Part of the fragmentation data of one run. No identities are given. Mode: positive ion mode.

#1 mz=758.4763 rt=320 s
758.4758,999; 754.5209,36; 755.5262,16

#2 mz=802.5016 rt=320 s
802.5018,999; 798.5471,36; 799.5554,34; 234.1967,14; 800.2745,13; 277.2194,11

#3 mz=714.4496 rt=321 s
714.4501,999; 711.4948,20; 710.4938,15

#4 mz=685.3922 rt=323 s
685.3936,999; 365.2077,37

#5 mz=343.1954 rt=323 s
343.1960,999; 251.0834,167; 277.0948,136; 189.0416,122; 207.0544,77; 233.0692,77; 135.0786,70; 196.0809,64; 161.0645,53; 295.1093,52; 293.2404,49

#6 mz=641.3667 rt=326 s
641.3682,999; 597.3353,77; 639.2430,55; 343.1924,49; 321.1805,37; 277.2184,29; 510.2623,29; 389.2759,28

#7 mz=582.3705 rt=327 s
582.3710,999; 155.0679,19; 199.0946,15; 331.1731,15; 243.1206,15; 357.2992,14; 171.0629,12; 265.2523,11; 509.2709,11; 339.2878,10; 469.2391,9; 200.1030,8

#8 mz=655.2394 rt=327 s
655.2406,999; 568.2310,224; 539.2272,178; 553.2081,137; 569.2351,99; 540.2357,89; 523.1974,74; 524.2374,68; 551.2304,64; 554.2125,51; 524.2017,48; 505.2208,44; 508.1700,43; 552.2233,41; 598.2803,41; 525.2418,38; 541.2355,37; 506.2268,36

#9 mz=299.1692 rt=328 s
299.1684,999; 189.0414,139; 145.0167,132; 233.0688,96; 160.0581,78; 277.0963,73; 251.0801,55; 139.0517,50; 207.0537,47; 240.9940,40

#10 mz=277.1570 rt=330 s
277.1566,999; 207.0540,148; 135.0780,110; 145.0159,97; 189.0446,90; 251.0869,85; 233.0693,72; 163.0323,62; 149.0957,52

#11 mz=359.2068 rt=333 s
227.1286,999; 166.0957,435

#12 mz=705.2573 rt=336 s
233.1868,999; 691.4637,923; 705.2621,688; 583.2471,584; 277.2171,532; 702.2304,463; 567.2752,439; 191.1066,425; 147.0794,370; 133.0852,363; 549.2455,339; 165.0902,301; 615.2366,301; 568.2750,297; 115.0736,280; 524.2319,277; 536.2355,245; 703.2767,235

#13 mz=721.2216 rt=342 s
721.2222,999; 650.1887,200; 679.2273,198; 677.2234,175; 555.2557,147; 648.1918,144; 649.1920,141; 678.2350,100; 537.2459,84; 569.2738,83; 576.1727,71; 675.2155,58; 604.2088,56; 556.2618,55; 651.1914,54; 613.2626,51; 578.1631,50; 541.2807,41

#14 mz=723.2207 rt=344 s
723.2205,999; 721.2209,977; 650.1929,166; 677.2277,159; 555.2569,146; 648.1933,140; 679.2277,131; 649.1934,105; 678.2273,90; 651.1935,69; 575.1644,56; 675.2145,54; 577.1636,53; 576.1736,43; 661.2048,41; 556.2617,41; 680.2369,38; 439.2081,38

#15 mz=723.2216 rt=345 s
723.2215,999; 721.2223,945; 677.2296,209; 650.1944,185; 651.1855,183; 679.2288,173; 555.2620,139; 648.1963,118; 678.2322,110; 649.1911,78; 577.1605,73; 596.2640,65; 465.2246,63; 647.1817,61; 556.2661,56; 680.2318,54; 675.2177,51; 584.2488,50

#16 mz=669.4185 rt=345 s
669.4178,999; 666.4695,45; 199.0922,22; 365.1487,21

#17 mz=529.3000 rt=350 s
515.3574,999; 133.0853,290; 403.2341,250; 233.1892,219; 516.3604,164; 277.2149,159; 121.0662,149; 165.0907,103; 321.2356,93; 529.2998,92; 303.2296,77; 177.1091,75; 278.2234,65; 135.0787,61; 265.1674,58; 211.1349,51

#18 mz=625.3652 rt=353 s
623.2493,999; 622.0297,914; 563.2208,309; 564.2286,274; 622.4329,272; 494.2834,215; 623.4485,211; 545.2049,202; 567.2678,202; 565.2399,196; 623.0286,181; 540.0059,176; 535.2051,168; 596.2079,159; 331.9534,157; 534.1981,146

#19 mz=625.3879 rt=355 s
625.3902,999; 623.2502,240; 622.0347,147; 563.2295,85; 623.4252,61; 622.4368,60; 331.9611,58; 534.1844,56; 517.2109,54; 337.1068,53; 623.0386,45; 171.0822,39; 156.0754,39; 489.1990,35; 503.2070,33; 550.2130,33; 460.1928,33

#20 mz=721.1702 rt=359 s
721.1697,999; 719.1727,757; 634.1574,338; 539.2281,326; 589.1254,182; 587.1251,153; 511.2335,138; 648.1869,117; 632.1616,115; 555.2551,109; 633.1729,103; 600.1464,100; 540.2349,97; 647.1933,93; 475.2549,90; 661.1534,88; 377.2627,87; 597.1557,85

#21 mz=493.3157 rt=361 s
493.3131,999; 313.2737,724; 239.2377,407; 331.2829,359; 314.2739,154; 123.1144,98; 332.2899,92; 109.1012,83; 240.2408,83; 137.1313,67; 232.0893,67; 275.2617,59; 257.2452,56; 258.2518,54; 277.2221,42; 490.3597,40; 127.0359,39; 287.1436,36

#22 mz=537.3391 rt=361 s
537.3382,999

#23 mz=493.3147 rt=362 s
493.3125,999; 313.2741,475; 239.2355,353; 331.2827,305; 240.2412,105; 257.2481,92; 314.2737,75; 332.2842,72; 409.2906,70; 171.0612,46

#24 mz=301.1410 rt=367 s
301.1417,999; 299.0598,334; 266.9981,161; 281.0504,146; 283.0355,122; 265.0170,109; 285.0256,82; 284.0388,77; 162.9710,75; 282.0495,65; 117.0714,60; 243.1930,57; 268.9902,54

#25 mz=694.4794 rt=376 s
694.4744,999; 301.1374,75

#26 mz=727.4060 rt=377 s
727.4075,999; 595.3267,56; 497.2815,52; 612.3377,37; 623.2686,36

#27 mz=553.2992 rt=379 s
553.2999,999; 551.3579,223; 491.1635,18; 379.2025,15; 129.0907,14; 465.2463,13; 551.2756,13

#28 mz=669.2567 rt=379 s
669.2567,999; 582.2488,283; 567.2236,209; 554.2497,169; 553.2436,134; 583.2489,133; 568.2239,85; 539.2314,59; 537.2427,51; 540.2281,48; 584.2499,47; 555.2505,42; 523.2363,40; 556.2543,39; 533.2211,38; 221.2356,36; 477.2258,36; 538.2429,34

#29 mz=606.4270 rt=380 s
606.4264,999; 381.3002,365; 169.0977,97; 519.1979,97; 547.2401,94; 381.3619,67; 177.1147,66

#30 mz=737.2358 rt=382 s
737.2348,999; 735.2380,897; 662.2107,167; 693.2453,159; 664.2161,117; 691.2466,116; 569.2772,112; 692.2526,89; 613.2581,82; 591.1772,70; 689.2374,70; 540.2342,66; 677.2133,62; 665.2146,61; 570.2707,57; 663.2072,50; 511.2396,46; 660.2396,46

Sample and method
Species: Cyanobacteria
Instrument: maXis
Dataset: Cyanobacteria Plate 32 33 34
